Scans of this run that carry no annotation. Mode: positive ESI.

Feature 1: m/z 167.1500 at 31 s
mass,I
167.1535,60
143.9961,7
125.9857,3
120.9802,15
102.9698,27
84.9594,100

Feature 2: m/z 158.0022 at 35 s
mass,I
158.0021,2
148.0177,2
134.9718,13
130.0075,2
129.9782,2
125.0019,100
116.9613,12
111.9678,5
106.9914,53
97.0072,45
93.9455,3
78.9968,10
75.9352,6

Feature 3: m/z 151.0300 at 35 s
mass,I
146.0291,14
132.9020,3
128.0186,100
127.9884,8
123.0132,4
118.9832,10
118.0343,12
115.9810,4
110.0081,10
109.9781,2
107.9771,3
106.9757,7
105.0028,27
100.0238,48
86.9923,10
82.0135,8

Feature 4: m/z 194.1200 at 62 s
mass,I
194.1165,100
179.0933,1
176.0692,2
173.0051,1
171.0252,4
170.9724,1
153.0152,1
141.9696,1
135.0433,49
107.0488,4

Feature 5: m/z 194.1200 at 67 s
mass,I
194.1166,100
179.0930,2
176.0699,2
170.9722,2
141.9698,1
135.0433,45
107.0485,2

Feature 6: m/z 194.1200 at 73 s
mass,I
194.1166,100
170.9719,2
141.9694,2
135.0434,49
107.0486,3

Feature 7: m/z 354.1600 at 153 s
mass,I
354.1566,7
336.1446,3
336.1084,3
292.0835,2
291.0959,100
273.0860,46
263.1004,4
231.0766,17
218.0813,2
217.0944,3
213.0650,18
205.0600,81
204.0644,11
203.0810,15
191.0446,3
190.0490,35
176.0698,8
157.0128,3
153.9136,2
148.0384,12
125.1175,2
120.0440,9
102.0545,3
84.9602,2
75.0311,2

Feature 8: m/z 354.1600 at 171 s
mass,I
291.0960,55
273.0861,17
263.1017,12
218.0810,6
213.0651,7
205.0600,100
204.0650,14
191.0448,5
190.0489,18
176.0701,5
163.0496,2

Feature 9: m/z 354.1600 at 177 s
mass,I
291.0959,46
273.0859,14
263.1016,7
221.0912,2
218.0801,4
213.0650,6
205.0600,100
204.0645,15
191.0441,4
190.0489,20
176.0699,6
163.0499,3
148.0387,4
120.0439,5
102.0547,3

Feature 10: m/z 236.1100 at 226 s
mass,I
218.0818,2
195.0279,2
159.0647,100
155.0335,3
154.0325,5

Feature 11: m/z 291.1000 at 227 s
mass,I
273.0843,7
263.1001,2
245.1169,5
231.1010,4
221.0911,2
218.0805,6
213.0898,4
213.0650,12
205.0967,2
205.0600,100
204.0646,27
191.0442,10
190.0493,15
185.0953,5
176.0699,20
163.0498,9
162.0543,5
148.0389,10
146.0233,4
120.0440,9

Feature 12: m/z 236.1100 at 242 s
mass,I
218.0802,6
176.0702,2
159.0647,100
154.0311,14
117.0540,3

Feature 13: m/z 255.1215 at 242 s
mass,I
255.1198,70
237.1111,100
237.0748,20
223.0598,21
219.1372,16
219.1011,46
209.1162,41
209.0797,22
205.0852,25
195.1007,49
195.0646,28
191.1056,49
181.0848,18
177.0904,46
177.0533,30
173.0952,34
167.0696,29
163.1103,15
163.0746,32
163.0382,11
153.0543,23
149.0955,31
149.0591,24
145.1009,17
139.0749,28
137.0589,20
135.0797,38
125.0591,52
123.0801,22
121.1009,24
121.0643,18
119.0854,15
109.0644,18
107.0849,30
99.0437,19
93.0695,19

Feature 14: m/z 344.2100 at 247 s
mass,I
344.2130,14
327.1425,46
327.1055,37
309.1661,16
309.1313,100
309.0951,57
295.1125,12
295.0800,20
291.1578,24
291.1209,57
291.0848,24
281.1371,34
281.1008,37
277.1055,18
273.1468,17
273.1108,30
267.0850,18
263.1270,51
263.0912,26
249.1119,24
249.0739,29
245.1157,57
235.0952,18
231.1007,31
221.1157,11
221.0795,10
217.1220,24
213.0905,23
207.1015,17
205.0859,17
203.1056,27
203.0695,20
189.0900,25
175.0747,20
171.0799,20
161.0941,14

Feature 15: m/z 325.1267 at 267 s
mass,I
325.1247,92
307.1530,25
307.1156,100
307.0809,17
293.1015,14
289.1055,41
279.1207,35
275.0894,12
271.1305,13
265.1059,13
261.1110,37
247.1312,21
247.0958,41
247.0589,21
243.1380,13
243.1004,12
233.1156,20
229.1211,13
229.0848,23
222.0750,14
219.1013,38
219.0635,13
215.1063,28
205.0848,28
201.0901,33
191.1058,27
191.0696,28
187.1103,12
187.0743,29
177.0907,13
173.0951,33
159.0793,14
149.0956,13
145.1005,12
125.0590,13
109.0644,12

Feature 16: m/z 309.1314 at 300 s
mass,I
309.1300,100
291.1574,18
291.1209,54
291.0844,19
277.1064,9
273.1096,19
263.1256,31
259.0954,10
249.1109,19
249.0744,21
247.0585,34
245.1162,28
231.1004,37
231.0656,14
227.1039,14
221.1153,9
221.0811,9
217.1209,20
217.0860,18
213.0902,17
203.1059,41
203.0689,10
189.1264,9
189.0900,36
175.1109,23
175.0745,19
173.0953,19
171.0798,10
161.0952,31
159.0804,15
147.0793,19
145.1007,15
131.0845,10
123.0795,9
121.0643,11
109.0641,16

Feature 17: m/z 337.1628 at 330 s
mass,I
337.1609,100
319.1522,38
319.1163,26
305.0633,9
301.1414,27
291.1562,27
291.1200,22
277.1414,10
277.1049,17
273.1471,37
273.1096,9
259.1320,25
259.0945,18
255.1359,10
245.1157,23
245.0784,10
231.1356,17
231.1003,30
227.1056,18
217.1210,19
213.1267,10
203.1057,23
203.0694,10
199.1111,18
189.0898,9
187.1107,10
185.0952,22
175.1105,10
173.0955,21
171.1165,18
161.0952,10
157.1010,19
153.0536,9
135.0797,23
131.0846,8
81.0696,29

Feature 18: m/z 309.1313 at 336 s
mass,I
309.1300,100
291.1570,28
291.1210,47
291.0873,10
277.1055,25
273.1107,11
263.1263,33
259.0952,12
249.1477,12
249.1110,44
249.0730,16
245.1165,36
231.1370,29
231.1003,57
231.0643,20
221.1161,18
221.0801,11
217.1211,18
217.0846,35
207.1011,11
203.1052,48
203.0691,19
189.0899,29
187.1112,34
185.0954,26
175.1107,31
175.0745,23
173.0956,10
171.1160,11
163.0748,10
161.0956,22
157.1009,22
151.0746,10
149.0954,10
147.0797,19
143.0849,20

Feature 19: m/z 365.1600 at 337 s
mass,I
365.1583,100
347.1846,12
347.1477,31
333.1321,10
333.0960,12
329.1708,15
329.1349,26
319.1522,20
315.1568,11
315.1204,21
305.1359,23
301.1406,19
287.1616,11
287.1262,25
287.0904,13
283.1312,9
273.1470,11
273.1109,14
269.1154,12
259.1319,13
259.0954,10
255.1375,25
241.1209,13
227.1059,13
217.0848,11
213.1256,14
213.0898,12
203.0683,10
199.1110,22
183.1161,10
161.0951,13
147.0799,9
133.1006,10
121.0642,10
107.0848,11
95.0488,10

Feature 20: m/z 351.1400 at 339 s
mass,I
351.1398,100
333.1680,22
333.1308,18
319.1523,8
319.1164,22
315.1572,16
315.1236,11
305.1356,17
301.1046,10
301.0693,8
291.1201,9
287.1614,17
287.1259,21
275.1268,8
273.1478,10
273.1105,21
273.0740,8
259.1314,8
259.0583,9
255.1380,8
245.1154,19
241.1207,8
231.0636,7
229.1198,9
217.1207,9
217.0849,16
213.0901,16
201.0895,14
199.1105,20
185.0949,18
175.1109,9
175.0744,9
173.0957,10
161.0956,10
147.0796,9
121.1007,8

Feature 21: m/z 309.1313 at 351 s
mass,I
309.1299,100
291.1573,26
291.1206,43
291.0876,15
277.1047,40
273.1466,26
273.1100,11
263.1269,27
259.1320,12
259.0941,12
249.1111,30
249.0747,20
245.1159,24
235.1328,11
231.1375,23
231.1011,54
221.1158,30
217.1213,23
217.0853,42
207.1006,10
205.1204,10
203.1055,30
189.1270,11
189.0909,38
185.0953,28
175.1109,29
175.0748,11
173.0957,26
171.1165,11
163.0744,11
161.0953,23
157.1005,20
147.0797,11
133.1004,23
123.0794,22
99.0436,13

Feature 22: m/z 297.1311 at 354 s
mass,I
297.1289,100
279.1213,50
265.1055,24
261.1110,21
251.1273,30
250.9381,26
247.1324,20
247.0949,20
237.1118,46
233.1162,25
232.9270,27
219.1367,33
219.1012,53
205.1219,24
205.0852,25
201.1260,23
201.0901,25
191.1055,65
191.0699,12
187.1120,12
177.1270,12
177.0903,44
177.0544,12
173.0954,29
163.1115,25
163.0752,25
159.1164,23
159.0793,21
149.0955,22
145.1010,19
135.0803,21
133.1006,26
131.0852,18
129.0520,18
119.0854,20
107.0851,23

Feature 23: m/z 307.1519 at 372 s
mass,I
307.1473,100
289.1741,3
289.1413,23
289.1052,9
275.1262,7
261.1476,9
261.1102,4
257.1153,4
257.0803,4
247.1317,15
247.0943,8
247.0580,8
243.1362,11
243.1004,7
233.1157,6
229.1212,12
229.0845,7
219.1384,3
219.1005,8
215.1053,16
215.0694,3
205.0846,6
201.1266,8
201.0898,9
191.0692,9
187.1112,11
187.0747,8
177.0902,3
173.0955,9
159.1159,7
159.0797,3
157.1009,4
145.1006,4
137.0591,16
135.0796,4
101.0592,7

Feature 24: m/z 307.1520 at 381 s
mass,I
307.1501,100
289.1732,6
289.1412,31
289.1047,22
275.1277,8
271.1295,8
261.1474,26
261.1112,14
257.1151,7
247.1317,23
247.0957,20
247.0588,6
243.1374,20
233.1160,15
233.0794,6
229.1219,20
229.0843,8
219.1006,14
215.1418,6
215.1061,21
205.1204,7
205.0853,7
201.1274,14
201.0898,18
187.1111,20
187.0743,14
175.0744,6
173.0958,17
165.0899,6
159.1163,14
159.0798,8
157.1008,7
145.1004,7
135.0800,7
119.0849,6
109.0644,6

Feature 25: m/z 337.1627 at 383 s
mass,I
337.1607,100
319.1889,20
319.1526,50
305.1362,31
301.1413,23
291.1577,22
277.1428,12
277.1067,21
273.1471,21
259.1317,31
245.1158,27
245.0802,27
241.1208,21
231.1375,21
231.1003,12
217.1214,27
217.0850,13
213.1268,13
203.1052,26
199.1101,13
189.0903,23
173.0955,11
165.0898,12
161.0952,11
159.1162,12
159.0797,11
157.1009,12
147.0797,12
139.0744,24
135.0796,28
125.0956,13
119.0850,11
109.0645,13
101.0593,28
93.0698,11
83.0489,31

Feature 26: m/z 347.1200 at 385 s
mass,I
347.1196,100
329.1713,6
329.1345,5
319.1237,4
315.0953,48
311.1613,4
311.1249,2
301.1763,3
301.1415,2
287.1288,2
287.1010,29
283.1646,2
283.1313,2
273.1101,2
269.1524,1
269.1142,2
259.1321,2
259.1071,17
255.1358,4
255.0996,2
245.1145,1
241.1571,2
241.1198,4
241.0854,2
227.1038,1
199.1105,2
199.0741,1
187.1099,2
185.0953,1
169.0991,2
159.0789,2
149.0583,2
135.0790,2
121.0640,1
119.0844,2
95.0481,2

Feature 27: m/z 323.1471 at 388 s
mass,I
323.1446,91
305.1721,30
305.1362,87
291.1204,31
287.1269,24
277.1408,30
273.1109,44
263.1251,41
263.0901,13
259.1315,41
249.1100,11
247.1312,12
245.1529,12
245.1167,100
231.1369,12
231.1011,32
227.1055,28
217.1212,35
217.0848,24
213.1271,11
203.1053,36
199.1105,33
189.1263,14
189.0900,24
187.1107,12
185.0954,27
177.0900,24
175.1111,34
173.0955,14
165.0901,11
159.1160,12
159.0800,12
157.1010,14
145.1009,13
119.0850,13
99.0439,12

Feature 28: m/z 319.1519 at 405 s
mass,I
319.1491,100
301.1778,19
301.1411,30
301.1066,6
301.0692,15
287.1268,6
283.1306,7
273.1475,18
259.1308,34
259.0950,9
259.0568,7
255.1373,7
245.1530,8
245.1162,17
241.1207,18
241.0851,8
231.1376,8
227.1415,9
227.1056,30
213.1268,9
213.0904,6
203.1057,16
199.1103,39
189.1259,7
189.0903,9
187.1104,10
185.0954,18
171.1162,19
169.1002,8
165.0542,6
161.0954,7
159.0799,7
157.1002,7
135.0800,7
133.1012,7
107.0852,7

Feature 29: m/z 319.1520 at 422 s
mass,I
319.1497,100
304.1197,13
301.1416,28
301.1091,3
289.1328,13
287.1248,4
283.1669,4
283.1320,13
273.1472,18
259.1313,13
259.0957,5
255.1372,10
245.0795,3
241.1212,11
241.0836,5
233.0796,4
231.1012,4
227.1422,5
227.1056,6
223.1114,5
213.1269,10
213.0903,9
199.1103,6
193.0489,15
189.0905,3
185.0951,9
175.0743,8
173.0947,4
171.1157,4
169.1004,4
161.0961,3
159.1169,3
159.0797,3
119.0849,3
97.0644,4
81.0697,3

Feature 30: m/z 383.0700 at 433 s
mass,I
383.0735,100
303.1469,12
289.1318,81
288.1257,3
287.1187,3

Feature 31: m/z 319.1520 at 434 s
mass,I
319.1503,95
301.1780,13
301.1417,34
301.1057,11
283.1315,12
273.1469,100
259.1314,15
257.1521,11
255.1364,29
245.1526,47
245.1159,5
245.0789,9
241.1213,10
227.1425,12
227.1055,9
215.1423,4
215.1054,9
213.1263,5
203.1052,9
199.1468,9
199.1113,17
189.0905,15
187.1110,9
185.1318,5
185.0956,9
177.0902,5
175.1107,4
171.1163,9
169.1003,9
161.1316,12
159.1161,29
159.0802,8
157.1004,9
143.0851,4
133.1008,4
119.0849,5

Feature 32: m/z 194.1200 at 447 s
mass,I
194.1167,100
135.0434,54
130.0161,3
107.0487,3
98.0597,1

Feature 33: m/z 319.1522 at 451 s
mass,I
319.1503,100
301.1789,13
301.1416,13
287.1256,12
283.1317,6
273.1466,7
269.1161,31
259.1307,7
259.0950,6
257.1517,5
255.1366,22
251.1037,5
245.1524,5
245.1161,15
241.1585,6
241.1217,14
227.1410,5
227.1060,59
223.1106,47
217.1570,4
217.1212,7
217.0850,5
213.1267,14
209.0959,7
205.1010,5
203.1053,6
201.0888,5
199.1107,17
195.1158,7
185.0954,5
181.1004,5
175.1121,5
173.0952,6
171.1172,7
159.0799,5
119.0849,5

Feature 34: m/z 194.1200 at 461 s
mass,I
194.1167,100
149.0594,1
135.0435,47
107.0485,3

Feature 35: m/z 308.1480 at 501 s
mass,I
308.1483,100
204.0872,2
172.1147,31
137.0413,2
116.0523,40

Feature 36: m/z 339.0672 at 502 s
mass,I
339.0679,3
334.0617,19
316.0511,97
306.0672,15
298.0409,17
288.0564,35
270.0457,6
120.9803,6
102.9698,19
84.9594,100

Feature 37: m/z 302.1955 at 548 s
mass,I
302.1959,100
273.2856,1
267.1950,2
246.1326,1
206.1031,7
172.1152,11
169.1116,1
116.0526,12
97.1008,2

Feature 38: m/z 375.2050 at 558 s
mass,I
357.2010,5
344.2420,2
340.0698,3
319.1803,4
319.1424,100
304.1188,10
301.1311,19
282.1483,4
217.8364,2
134.0956,18
130.0647,3
107.0852,3
91.9111,3

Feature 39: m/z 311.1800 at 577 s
mass,I
293.1731,7
279.1355,8
255.1216,16
237.1290,17
237.1083,73
209.1163,100
191.1064,4
181.1219,2
181.0488,4
153.0539,11
111.0434,5

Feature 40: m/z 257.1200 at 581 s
mass,I
257.1184,18
240.0958,8
229.1213,11
105.0331,100

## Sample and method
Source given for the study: environmental samples
Acquired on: Q Exactive
Extract: solid phase extraction (PPL), methanol
Setting: Amazon rain-forest soil
Method: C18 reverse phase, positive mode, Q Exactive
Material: soil dissolved organic matter
Title: Soil DOM
Keywords: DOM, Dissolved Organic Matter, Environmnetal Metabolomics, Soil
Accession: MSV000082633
